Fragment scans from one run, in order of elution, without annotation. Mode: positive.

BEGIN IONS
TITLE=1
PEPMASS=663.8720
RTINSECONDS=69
551.212 100
607.281 89
552.231 45
495.189 33
608.336 23
333.998 22
618.265 15
551.814 13
615.828 11
342.928 11
566.116 10
339.334 9
496.024 8
411.023 8
626.182 8
311.174 8
599.272 8
645.053 7
629.010 7
550.303 7
332.999 7
607.587 6
290.959 5
600.209 5
414.990 5
629.929 5
427.117 5
334.897 5
560.085 5
625.967 5
465.084 5
607.859 4
303.865 4
646.209 4
436.084 4
380.991 4
END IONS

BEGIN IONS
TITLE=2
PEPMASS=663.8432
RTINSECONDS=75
551.205 100
607.329 99
495.039 47
552.168 43
606.913 17
496.061 15
565.147 15
608.242 14
286.023 13
333.864 12
551.793 11
334.078 11
647.334 10
382.804 9
622.460 9
495.842 9
553.136 8
311.116 8
399.116 7
365.865 7
335.866 7
609.084 7
607.782 7
580.272 7
563.678 6
600.181 6
388.866 6
496.208 6
472.240 6
581.084 6
601.251 6
521.771 5
333.108 5
483.961 5
639.396 5
603.116 5
END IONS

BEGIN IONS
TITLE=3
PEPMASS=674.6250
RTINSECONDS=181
603.026 100
656.017 76
639.007 72
638.059 55
657.003 30
604.007 19
563.994 14
620.057 14
640.009 11
621.010 10
602.024 10
557.957 8
586.951 7
585.014 7
560.035 6
601.061 6
637.076 6
654.089 6
591.970 5
610.029 4
584.006 4
586.035 4
564.949 4
END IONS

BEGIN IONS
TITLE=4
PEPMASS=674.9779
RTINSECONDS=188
602.965 100
638.996 85
655.998 72
637.970 59
604.014 57
657.047 31
620.001 22
640.054 19
620.963 15
657.981 14
563.917 13
602.071 13
600.973 12
609.946 10
654.960 8
557.935 8
586.953 8
523.833 6
320.741 5
591.892 5
519.993 5
621.808 5
558.901 5
505.908 5
575.893 5
559.949 4
637.026 4
END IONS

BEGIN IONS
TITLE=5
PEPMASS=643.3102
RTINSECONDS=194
332.915 100
554.989 65
536.958 27
537.935 18
556.008 13
333.930 12
625.044 12
624.104 8
625.986 7
607.039 6
331.969 5
278.879 5
321.790 5
END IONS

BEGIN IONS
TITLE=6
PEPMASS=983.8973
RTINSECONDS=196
674.009 100
672.037 21
688.048 13
689.049 11
673.057 7
690.031 6
END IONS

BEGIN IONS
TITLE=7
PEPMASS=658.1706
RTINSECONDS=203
619.959 100
620.963 49
621.976 20
602.927 13
570.978 12
535.032 11
637.956 10
603.950 9
584.050 8
640.030 8
571.972 7
568.916 7
576.840 6
604.964 6
536.004 6
586.988 6
602.011 6
638.875 6
337.272 5
446.835 5
611.976 5
346.823 4
515.924 4
566.897 4
END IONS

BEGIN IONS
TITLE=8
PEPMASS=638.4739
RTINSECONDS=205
602.039 100
621.166 53
330.940 51
619.998 44
591.949 36
618.957 31
335.866 30
602.897 29
577.835 23
636.157 22
622.010 22
574.004 19
406.851 19
391.897 17
635.835 16
617.964 16
558.888 16
556.053 15
572.647 14
583.929 13
588.990 13
590.159 13
601.621 13
608.085 12
603.709 11
579.961 11
602.423 10
253.865 10
552.992 9
452.022 9
618.250 8
296.959 8
612.490 7
353.928 7
600.053 7
372.834 7
END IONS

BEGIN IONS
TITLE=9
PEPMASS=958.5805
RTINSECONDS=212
576.998 100
940.174 95
682.023 92
646.031 57
941.187 40
664.036 32
577.994 24
683.050 23
647.037 22
558.996 17
662.111 16
559.970 14
663.059 12
602.968 12
665.045 11
683.459 9
457.826 9
682.552 8
680.015 8
938.285 7
628.017 7
369.770 6
609.980 5
661.021 5
578.944 5
590.001 4
575.040 4
END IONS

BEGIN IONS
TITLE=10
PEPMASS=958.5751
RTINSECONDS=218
662.237 100
922.069 83
941.138 73
661.097 72
662.998 71
662.034 56
664.229 53
938.359 52
939.969 52
653.034 43
576.921 43
705.022 43
939.090 42
651.991 39
710.078 39
642.149 38
910.841 37
577.923 36
597.914 36
578.830 34
645.059 34
812.116 34
664.905 33
412.709 32
817.305 32
807.461 31
871.214 31
938.177 31
912.301 30
646.114 30
933.221 29
649.178 29
939.376 28
829.585 28
767.116 28
731.147 28
END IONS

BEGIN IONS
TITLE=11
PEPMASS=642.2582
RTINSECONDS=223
621.957 100
603.971 91
622.939 87
624.135 78
536.961 52
552.910 51
624.996 46
586.983 45
539.948 39
604.991 38
314.741 37
553.889 36
500.835 35
522.937 35
554.927 34
640.057 34
623.927 32
576.918 31
578.942 31
375.772 29
350.208 26
517.867 25
550.934 25
586.016 24
498.876 24
490.972 23
575.932 23
623.204 22
606.009 22
577.855 22
588.004 21
475.022 21
489.867 21
292.924 20
559.028 20
525.833 19
END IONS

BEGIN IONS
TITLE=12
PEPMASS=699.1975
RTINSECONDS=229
680.009 100
681.016 54
662.015 49
662.998 45
525.899 44
643.962 26
682.038 24
645.073 22
507.912 19
664.045 15
526.923 15
511.887 14
631.043 12
555.963 11
463.880 9
479.902 7
678.873 7
602.999 7
679.037 7
490.859 6
648.909 6
629.865 5
601.049 5
646.008 5
464.859 5
557.910 5
595.065 5
480.860 5
508.842 4
611.965 4
599.987 4
478.886 4
622.014 4
661.023 4
679.338 4
END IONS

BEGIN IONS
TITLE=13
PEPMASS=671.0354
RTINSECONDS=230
652.007 100
653.000 64
633.941 30
650.989 26
654.071 19
619.959 12
636.074 11
346.910 9
634.951 9
632.974 9
482.953 7
621.036 6
634.194 6
437.701 5
597.122 5
547.039 5
541.933 5
479.913 5
617.056 5
616.019 5
498.964 4
607.098 4
605.140 4
653.402 4
357.870 4
464.023 4
589.876 4
553.897 4
592.945 4
564.914 4
END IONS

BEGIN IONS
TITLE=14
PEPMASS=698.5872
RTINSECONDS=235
624.866 100
679.964 89
615.211 86
680.981 81
616.020 79
679.306 78
334.022 71
547.891 71
575.408 70
641.023 70
568.084 70
682.039 68
678.881 67
404.772 66
480.990 57
651.039 56
646.038 51
408.836 51
651.928 49
390.803 48
529.055 47
332.990 47
497.897 46
351.913 45
324.741 42
535.928 42
644.835 41
601.316 41
677.960 40
659.884 40
642.959 36
677.116 36
653.210 36
608.679 35
418.928 34
514.960 34
END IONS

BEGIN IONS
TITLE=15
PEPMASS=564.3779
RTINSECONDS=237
547.158 100
548.052 15
526.967 15
543.924 15
273.061 14
401.022 13
545.024 11
548.296 11
542.553 11
520.928 10
306.803 10
176.962 10
178.108 8
174.897 8
367.866 7
233.115 7
308.773 7
545.945 7
440.968 7
479.678 6
546.774 6
533.959 6
289.866 6
428.022 6
528.146 5
354.022 5
264.960 4
503.271 4
418.772 4
END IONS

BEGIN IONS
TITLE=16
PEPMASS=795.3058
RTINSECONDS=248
408.836 100
326.828 31
390.837 27
409.901 19
391.833 10
697.085 8
405.901 7
405.227 6
404.777 6
757.053 5
563.805 5
775.228 5
388.119 4
777.017 4
312.968 4
371.111 4
593.897 4
410.986 4
326.947 4
END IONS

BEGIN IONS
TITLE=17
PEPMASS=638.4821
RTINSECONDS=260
619.000 100
620.015 91
585.061 91
516.919 68
603.030 63
472.863 62
621.053 56
566.993 46
533.944 45
278.955 42
601.907 39
552.967 38
344.889 37
330.913 36
575.080 35
591.990 34
234.888 30
621.964 30
585.493 28
534.901 28
487.950 27
573.900 26
471.789 26
506.898 25
364.854 25
543.182 25
328.904 23
467.947 22
489.176 22
498.895 22
461.869 21
489.868 21
503.832 20
599.882 19
188.952 19
617.954 19
END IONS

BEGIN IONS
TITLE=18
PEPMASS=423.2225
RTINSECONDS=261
404.886 100
405.940 13
405.741 12
383.460 8
355.959 8
202.865 8
394.866 8
385.803 7
393.959 6
376.990 6
365.053 5
392.990 4
END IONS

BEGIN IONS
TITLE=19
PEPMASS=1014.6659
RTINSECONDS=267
695.018 100
694.060 54
562.982 54
581.003 45
801.817 27
659.040 23
582.967 17
693.122 14
563.983 14
581.995 13
676.996 11
802.194 10
801.004 9
802.671 9
580.012 8
803.019 8
534.953 7
518.908 5
692.075 5
715.318 4
END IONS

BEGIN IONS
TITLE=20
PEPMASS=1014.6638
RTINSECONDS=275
695.012 100
562.959 42
694.026 40
580.992 33
658.986 29
582.976 22
693.026 17
801.618 17
677.019 10
692.014 9
802.004 9
579.986 9
563.957 8
802.868 5
598.958 5
582.015 5
994.083 4
END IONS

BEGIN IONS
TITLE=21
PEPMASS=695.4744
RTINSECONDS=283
658.979 100
358.906 70
374.930 44
580.972 32
659.984 32
342.915 31
596.918 30
677.032 27
578.917 25
678.062 18
631.057 18
562.945 17
582.903 16
372.908 15
356.835 13
656.906 12
598.015 9
373.899 8
472.898 8
676.095 8
674.961 8
631.974 7
647.022 7
642.014 7
310.962 7
564.984 7
520.912 6
528.273 6
613.893 6
579.904 6
614.897 6
640.936 5
436.336 5
348.834 5
660.554 5
449.027 5
END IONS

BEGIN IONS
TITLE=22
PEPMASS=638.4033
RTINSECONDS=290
316.930 100
342.877 60
619.036 47
621.029 22
314.934 22
619.992 22
617.998 20
601.987 16
506.928 11
554.930 11
516.969 11
344.922 11
343.880 10
566.027 10
505.179 10
591.992 10
610.975 10
582.959 9
395.382 9
508.741 9
599.022 9
407.772 9
359.772 8
537.901 8
368.897 8
604.071 8
490.866 8
279.991 7
602.991 7
606.086 7
503.961 7
576.974 7
599.829 7
336.959 7
536.873 6
589.095 6
END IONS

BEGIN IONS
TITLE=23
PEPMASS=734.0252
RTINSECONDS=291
698.047 100
715.045 46
695.940 45
714.044 34
343.909 33
672.040 29
715.965 29
697.038 29
411.838 28
376.839 25
680.164 23
377.923 22
695.027 21
342.873 19
673.179 16
687.974 14
410.873 14
715.323 14
716.938 14
696.164 13
540.924 13
699.056 12
522.978 11
539.847 11
585.085 11
623.397 11
564.084 10
709.772 10
639.953 10
671.040 10
411.983 10
534.930 10
344.262 9
413.754 9
682.183 8
677.960 8
END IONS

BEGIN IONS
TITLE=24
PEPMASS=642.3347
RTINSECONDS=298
623.996 100
571.006 67
607.020 48
605.999 46
531.899 40
625.003 38
518.949 23
570.011 23
587.989 19
503.998 19
577.969 17
554.934 17
504.897 13
549.974 12
527.053 12
567.937 12
622.103 12
605.063 11
502.900 11
537.001 10
487.950 10
491.894 10
579.987 9
560.022 9
528.005 9
475.962 9
474.975 9
588.963 9
552.027 8
525.945 8
509.884 8
473.894 8
489.760 8
541.965 7
346.949 7
532.947 7
END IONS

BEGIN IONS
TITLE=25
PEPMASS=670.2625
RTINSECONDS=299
652.018 100
635.009 55
653.019 32
634.056 28
650.030 27
651.000 18
346.913 16
623.005 16
633.010 14
615.972 13
598.950 13
501.874 12
497.871 10
614.988 10
631.949 9
569.980 8
606.013 8
344.876 8
624.004 7
345.913 7
556.993 7
555.925 6
620.960 6
588.029 6
509.864 6
613.977 5
595.927 5
617.138 5
599.113 5
548.982 5
597.992 5
529.943 4
347.809 4
479.772 4
END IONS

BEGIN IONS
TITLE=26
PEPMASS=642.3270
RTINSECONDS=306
622.092 100
624.028 88
607.028 87
624.932 83
623.062 73
554.859 67
525.908 66
518.979 58
527.888 39
580.051 38
314.834 33
596.068 32
320.680 28
604.936 27
577.996 27
555.019 26
503.931 26
516.974 26
625.399 26
303.881 25
506.134 23
538.784 23
514.872 23
444.865 22
592.835 21
489.907 21
533.897 20
523.084 20
509.928 19
451.929 19
602.992 18
474.929 18
236.147 17
506.898 17
529.868 17
570.936 17
END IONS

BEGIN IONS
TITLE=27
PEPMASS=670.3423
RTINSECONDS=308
554.935 100
650.031 54
615.009 50
650.991 43
342.845 40
652.063 40
518.896 35
556.933 35
347.985 33
610.005 33
554.030 28
653.059 27
343.819 27
555.876 25
496.919 24
631.954 24
564.042 22
616.003 20
637.029 19
580.944 18
611.080 17
519.960 16
570.957 15
346.880 15
618.925 14
659.553 14
567.919 14
507.928 13
641.093 12
575.887 11
634.996 11
497.888 11
391.991 10
484.991 10
552.990 10
273.959 10
END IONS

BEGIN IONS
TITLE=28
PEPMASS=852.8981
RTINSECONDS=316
706.405 100
707.439 43
398.198 23
708.391 12
531.082 6
560.223 5
END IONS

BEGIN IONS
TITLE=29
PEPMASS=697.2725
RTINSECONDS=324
679.007 100
504.936 80
521.906 54
520.896 54
661.011 54
680.043 53
358.908 44
522.920 42
507.968 34
486.914 28
574.980 27
505.918 26
492.869 24
330.868 23
346.852 21
502.859 21
677.053 19
662.020 18
348.855 18
489.944 17
506.968 16
494.948 16
677.988 15
488.945 15
302.922 14
503.847 13
669.082 13
458.948 13
476.987 12
331.908 11
318.833 11
347.864 11
670.071 10
523.913 10
519.934 10
487.958 8
END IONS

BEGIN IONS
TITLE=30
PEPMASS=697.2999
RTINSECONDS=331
358.925 100
359.903 20
679.986 10
328.922 10
678.089 9
680.228 7
677.036 7
334.036 6
329.967 5
679.035 5
647.210 5
521.861 4
666.022 4
END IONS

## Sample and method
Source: Fungi
Acquired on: amaZon X
Preparation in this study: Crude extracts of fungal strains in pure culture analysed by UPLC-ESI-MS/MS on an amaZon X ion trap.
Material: crude extract of pure fungal culture
Setting: root endosphere isolate
Method: UPLC-ESI-MS/MS, amaZon X
Project: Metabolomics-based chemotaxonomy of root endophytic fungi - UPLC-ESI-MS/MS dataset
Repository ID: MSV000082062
